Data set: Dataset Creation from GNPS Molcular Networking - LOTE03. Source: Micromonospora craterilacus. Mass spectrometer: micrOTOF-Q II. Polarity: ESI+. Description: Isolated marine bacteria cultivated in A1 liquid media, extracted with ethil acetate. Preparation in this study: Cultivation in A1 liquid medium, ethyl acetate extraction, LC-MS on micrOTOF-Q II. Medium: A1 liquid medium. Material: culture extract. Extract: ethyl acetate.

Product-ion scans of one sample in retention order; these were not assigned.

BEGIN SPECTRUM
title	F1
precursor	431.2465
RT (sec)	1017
91.0526 [94]
95.0845 [76]
105.0738 [100]
269.1174 [232]
270.1149 [152]
283.1245 [77]
285.1362 [335]
302.1605 [82]
321.2580 [162]
339.2713 [372]
340.2741 [112]
343.2023 [156]
344.1775 [447]
361.1989 [80]
372.2179 [147]
373.2130 [85]
395.2463 [164]
396.2959 [93]
413.2749 [97]
414.3060 [999]
415.3088 [212]
429.2570 [95]
END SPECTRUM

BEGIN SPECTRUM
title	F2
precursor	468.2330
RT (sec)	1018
105.0734 [32]
107.0874 [30]
266.1331 [44]
294.1249 [47]
321.2570 [31]
339.2719 [77]
414.3062 [999]
415.3077 [341]
416.3137 [42]
432.3172 [133]
433.3162 [42]
END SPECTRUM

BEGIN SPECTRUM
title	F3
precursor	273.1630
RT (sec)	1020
93.0393 [8]
94.0655 [9]
95.0542 [9]
96.0687 [12]
103.0565 [16]
105.0665 [17]
107.0655 [23]
117.0689 [14]
119.0522 [10]
120.0785 [11]
121.0672 [10]
122.0901 [13]
133.0746 [10]
135.0942 [61]
136.1053 [11]
155.0665 [9]
216.0918 [10]
246.0848 [13]
257.1295 [85]
258.1353 [67]
271.0723 [8]
273.1609 [999]
END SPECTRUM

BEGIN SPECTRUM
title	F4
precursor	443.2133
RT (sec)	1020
91.0554 [45]
98.1010 [45]
105.0698 [65]
144.0961 [63]
287.1198 [50]
301.0938 [74]
309.0973 [43]
327.1247 [90]
327.2602 [47]
330.1578 [121]
354.1519 [71]
366.1590 [125]
372.1764 [116]
373.1739 [51]
382.3520 [114]
384.1752 [999]
385.1796 [296]
386.1795 [69]
389.2606 [65]
397.2047 [50]
425.2068 [63]
441.2213 [102]
END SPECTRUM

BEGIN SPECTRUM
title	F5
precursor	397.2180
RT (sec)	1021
91.0515 [372]
130.0697 [839]
144.0849 [696]
271.2060 [287]
278.0978 [356]
282.1204 [330]
315.2023 [345]
317.2156 [776]
318.2141 [611]
319.2345 [510]
321.2049 [372]
331.0680 [372]
339.2037 [484]
340.1858 [356]
343.2273 [409]
345.2176 [553]
350.1768 [361]
351.1360 [303]
361.1968 [292]
364.1694 [298]
380.2320 [446]
381.2570 [999]
END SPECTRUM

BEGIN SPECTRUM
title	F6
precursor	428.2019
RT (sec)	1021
105.0753 [57]
107.0810 [28]
280.1454 [999]
281.1467 [261]
282.1520 [29]
308.1422 [160]
309.1450 [92]
313.2433 [31]
319.2509 [44]
337.2632 [69]
355.1555 [29]
355.2682 [846]
356.2699 [267]
357.2771 [56]
369.1726 [34]
373.2764 [271]
374.2800 [115]
395.2341 [41]
409.1989 [30]
412.2875 [30]
426.2350 [33]
428.2024 [91]
END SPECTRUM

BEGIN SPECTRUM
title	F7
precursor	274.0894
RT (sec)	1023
102.0489 [7]
107.0651 [14]
108.0702 [5]
109.0825 [5]
110.0654 [8]
115.0516 [8]
117.0779 [6]
120.0639 [15]
121.0670 [8]
135.0940 [29]
136.0968 [11]
140.0581 [6]
217.0950 [13]
246.1019 [15]
247.0948 [5]
257.1318 [11]
258.1295 [15]
272.2584 [7]
274.0875 [999]
END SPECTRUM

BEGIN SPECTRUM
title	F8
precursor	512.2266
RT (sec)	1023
113.0609 [41]
116.0495 [27]
130.0676 [26]
144.0537 [70]
275.1284 [29]
282.1153 [704]
283.1176 [148]
298.1369 [93]
299.1215 [264]
300.1214 [85]
310.1105 [999]
311.1138 [218]
312.1169 [43]
316.1408 [28]
335.1528 [26]
340.1390 [155]
341.1473 [41]
358.1604 [112]
359.1670 [57]
367.1635 [44]
369.1805 [44]
510.2476 [27]
END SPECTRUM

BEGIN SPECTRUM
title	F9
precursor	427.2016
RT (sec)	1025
105.0699 [33]
280.1458 [999]
281.1472 [177]
308.1406 [408]
309.1432 [101]
331.2645 [24]
337.2590 [30]
355.2669 [558]
356.2702 [129]
357.2795 [43]
373.2781 [229]
374.2812 [47]
409.1981 [70]
410.2136 [24]
411.3604 [68]
END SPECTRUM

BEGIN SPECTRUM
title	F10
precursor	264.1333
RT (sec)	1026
93.9688 [21]
94.0423 [35]
105.0699 [22]
106.0402 [193]
107.0479 [73]
112.0183 [28]
117.0559 [23]
119.0348 [33]
120.0746 [28]
121.0530 [999]
122.0528 [114]
123.0678 [173]
133.0522 [89]
139.0242 [26]
148.0712 [192]
149.0728 [24]
164.0322 [67]
165.0215 [43]
179.0504 [27]
196.0763 [82]
208.0661 [77]
END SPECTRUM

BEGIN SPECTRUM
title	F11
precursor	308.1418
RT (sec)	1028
91.0529 [457]
97.1092 [231]
103.0555 [366]
107.0711 [372]
108.0826 [268]
117.0626 [280]
131.0795 [311]
136.0325 [262]
144.1044 [207]
258.1124 [244]
260.1150 [341]
263.2251 [207]
264.0917 [402]
265.1283 [566]
265.2910 [256]
273.1007 [213]
273.8758 [323]
281.1606 [335]
291.1844 [207]
292.1622 [274]
293.1896 [213]
308.1378 [999]
END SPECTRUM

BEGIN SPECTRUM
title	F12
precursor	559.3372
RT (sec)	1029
107.0828 [24]
264.1450 [25]
280.1678 [142]
284.1570 [26]
298.1790 [513]
299.1868 [97]
321.1795 [28]
325.1536 [22]
339.2083 [218]
340.2024 [60]
341.2103 [29]
343.1017 [31]
357.2205 [999]
358.2287 [200]
359.1544 [44]
499.3925 [24]
517.4507 [24]
539.3585 [44]
540.3636 [34]
541.3909 [26]
557.3593 [82]
559.3364 [35]
END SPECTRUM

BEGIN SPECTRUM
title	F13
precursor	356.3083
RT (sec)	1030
91.0469 [553]
105.0625 [253]
109.0680 [238]
121.0604 [253]
263.1794 [260]
289.2102 [253]
293.2152 [245]
294.1677 [951]
295.1532 [817]
297.2499 [334]
298.1746 [449]
303.2364 [353]
312.1474 [271]
320.1559 [282]
321.1501 [286]
336.2194 [230]
337.1992 [241]
338.1518 [999]
338.2595 [334]
339.2596 [758]
340.2824 [282]
354.2163 [468]
END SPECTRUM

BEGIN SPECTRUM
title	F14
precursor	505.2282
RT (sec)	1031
91.0492 [54]
95.0822 [48]
105.0689 [77]
107.0862 [50]
118.0612 [51]
275.0824 [999]
276.0859 [306]
293.1940 [67]
305.1686 [77]
339.2648 [103]
347.0864 [50]
357.1042 [51]
467.3193 [59]
469.3839 [929]
470.3967 [286]
471.4327 [62]
486.3745 [54]
487.2297 [86]
487.3958 [443]
488.2581 [76]
488.3964 [131]
503.2833 [94]
END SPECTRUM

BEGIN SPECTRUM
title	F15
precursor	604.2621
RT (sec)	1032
269.1110 [201]
297.1066 [75]
298.1677 [49]
299.0856 [121]
300.1116 [27]
324.1151 [26]
325.1005 [538]
326.1064 [146]
327.1115 [26]
337.2686 [28]
342.1256 [89]
343.1127 [157]
344.1155 [39]
357.2172 [108]
358.2255 [24]
366.1265 [25]
384.1429 [119]
385.1440 [38]
402.1500 [999]
403.1553 [233]
404.1571 [42]
602.4156 [28]
END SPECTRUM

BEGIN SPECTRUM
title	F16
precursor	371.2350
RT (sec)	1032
105.0707 [63]
262.1541 [59]
268.2661 [97]
277.1876 [40]
279.1758 [62]
280.1697 [192]
281.1728 [62]
282.1579 [41]
285.1517 [44]
297.2013 [150]
298.1817 [379]
312.1987 [999]
313.2063 [260]
316.1917 [55]
321.1924 [70]
322.1965 [41]
327.1953 [59]
339.2142 [177]
340.2016 [50]
353.1913 [46]
355.2621 [399]
369.2237 [73]
END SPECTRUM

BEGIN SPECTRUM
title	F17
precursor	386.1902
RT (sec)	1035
105.0590 [9]
109.0987 [9]
128.0524 [249]
129.0552 [80]
133.0551 [25]
156.0484 [52]
287.1163 [89]
288.1279 [21]
299.1175 [267]
300.1276 [50]
301.1196 [9]
311.2101 [9]
313.2538 [12]
316.1490 [226]
317.1568 [42]
318.1581 [8]
327.1231 [8]
351.2358 [17]
369.2454 [40]
370.2546 [12]
384.1546 [78]
386.1904 [999]
END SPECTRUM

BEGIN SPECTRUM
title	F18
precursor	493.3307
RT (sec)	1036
105.0667 [29]
107.0785 [28]
321.2556 [56]
339.2750 [103]
414.3061 [999]
415.3106 [185]
432.3148 [107]
450.3276 [48]
END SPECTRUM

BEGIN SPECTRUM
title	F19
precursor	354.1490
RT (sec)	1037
105.0673 [150]
110.0591 [56]
119.0542 [61]
130.0697 [114]
133.0966 [60]
255.0775 [105]
261.0691 [64]
283.2193 [64]
293.2157 [90]
294.2001 [135]
297.1247 [123]
301.2114 [68]
308.1375 [999]
309.1464 [131]
310.1591 [68]
311.2076 [68]
319.2037 [59]
320.1653 [71]
326.2381 [115]
337.2776 [156]
338.2539 [168]
352.1358 [102]
END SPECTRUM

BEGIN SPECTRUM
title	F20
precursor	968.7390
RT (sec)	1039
339.2686 [28]
483.4015 [384]
484.4044 [371]
485.4077 [79]
501.4124 [279]
502.4154 [247]
503.4140 [59]
519.4238 [999]
520.4266 [945]
521.4296 [204]
522.4131 [33]
END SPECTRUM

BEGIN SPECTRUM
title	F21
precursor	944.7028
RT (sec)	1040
158.0852 [30]
278.1805 [33]
321.2532 [38]
322.2791 [79]
332.2260 [29]
339.2756 [98]
340.2708 [84]
341.2695 [45]
414.3020 [526]
415.3066 [562]
416.3079 [221]
417.3034 [31]
432.3081 [67]
433.3183 [97]
450.3282 [298]
451.3269 [321]
452.3396 [55]
495.3907 [804]
496.3887 [999]
497.3867 [479]
498.2269 [67]
498.4026 [73]
END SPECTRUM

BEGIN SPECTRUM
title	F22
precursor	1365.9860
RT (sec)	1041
414.3058 [370]
415.3080 [106]
432.3171 [396]
433.3199 [121]
450.3284 [999]
451.3304 [310]
452.3336 [56]
899.6446 [477]
900.6493 [289]
901.6489 [85]
916.6718 [256]
917.6778 [141]
918.6764 [50]
END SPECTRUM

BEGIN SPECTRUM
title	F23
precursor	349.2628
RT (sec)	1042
103.0560 [763]
116.0650 [599]
121.0080 [654]
122.0627 [654]
128.0542 [563]
153.1740 [836]
261.2126 [781]
263.0994 [654]
273.1740 [726]
279.2275 [781]
286.2668 [672]
290.1471 [563]
290.2925 [563]
291.0726 [708]
302.1217 [618]
304.1955 [763]
324.1035 [690]
330.2151 [581]
331.0092 [618]
331.2435 [999]
333.1790 [763]
334.2359 [690]
END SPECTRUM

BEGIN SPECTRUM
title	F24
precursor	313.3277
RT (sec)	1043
268.2648 [960]
269.2666 [185]
270.2773 [20]
279.1844 [24]
311.1742 [70]
313.3252 [999]
END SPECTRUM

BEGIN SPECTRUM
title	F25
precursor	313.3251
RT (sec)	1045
268.2632 [999]
269.2629 [176]
311.1771 [28]
313.3234 [872]
END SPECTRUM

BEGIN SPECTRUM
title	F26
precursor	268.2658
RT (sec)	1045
46.9950 [44]
95.0837 [51]
97.0904 [37]
105.0533 [53]
107.0477 [59]
116.0704 [20]
117.0800 [54]
153.0470 [30]
268.2645 [999]
END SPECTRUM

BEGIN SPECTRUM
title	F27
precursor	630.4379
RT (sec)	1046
396.3367 [64]
397.3337 [13]
409.2328 [13]
411.1248 [13]
414.3007 [64]
415.3148 [26]
428.2018 [26]
429.2077 [17]
432.3025 [35]
433.3210 [13]
442.3394 [75]
443.3387 [24]
450.3267 [12]
517.4017 [32]
518.3904 [22]
571.3923 [480]
572.3979 [180]
572.5948 [17]
573.3968 [51]
614.4425 [13]
628.3082 [14]
630.4335 [999]
END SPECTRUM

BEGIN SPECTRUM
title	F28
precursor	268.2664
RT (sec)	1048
57.9924 [90]
93.1026 [50]
105.1103 [63]
107.0515 [82]
109.0795 [121]
124.1105 [63]
130.0962 [67]
144.0769 [86]
158.0974 [86]
266.1583 [67]
268.2636 [999]
END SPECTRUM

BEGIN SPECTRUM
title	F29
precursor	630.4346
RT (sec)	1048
98.0952 [52]
353.1232 [24]
359.1598 [21]
369.1540 [30]
396.3349 [75]
409.2338 [27]
410.2369 [27]
414.3010 [115]
423.2236 [28]
426.3402 [22]
428.1985 [161]
429.1818 [71]
432.3201 [42]
442.3297 [44]
443.3256 [34]
517.3693 [33]
571.3911 [622]
572.3949 [255]
573.4093 [55]
597.3817 [22]
628.3035 [72]
630.4283 [999]
END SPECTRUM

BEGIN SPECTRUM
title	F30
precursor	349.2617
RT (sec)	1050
95.0835 [796]
105.0560 [757]
130.0595 [702]
132.0734 [320]
143.0843 [414]
211.0908 [429]
217.1031 [375]
259.1439 [640]
269.1880 [421]
279.2366 [468]
287.1514 [406]
293.1431 [375]
295.2376 [398]
303.1863 [390]
304.1508 [453]
315.1984 [999]
316.1872 [382]
331.1784 [523]
333.2453 [390]
334.0910 [351]
339.2058 [445]
347.2519 [421]
END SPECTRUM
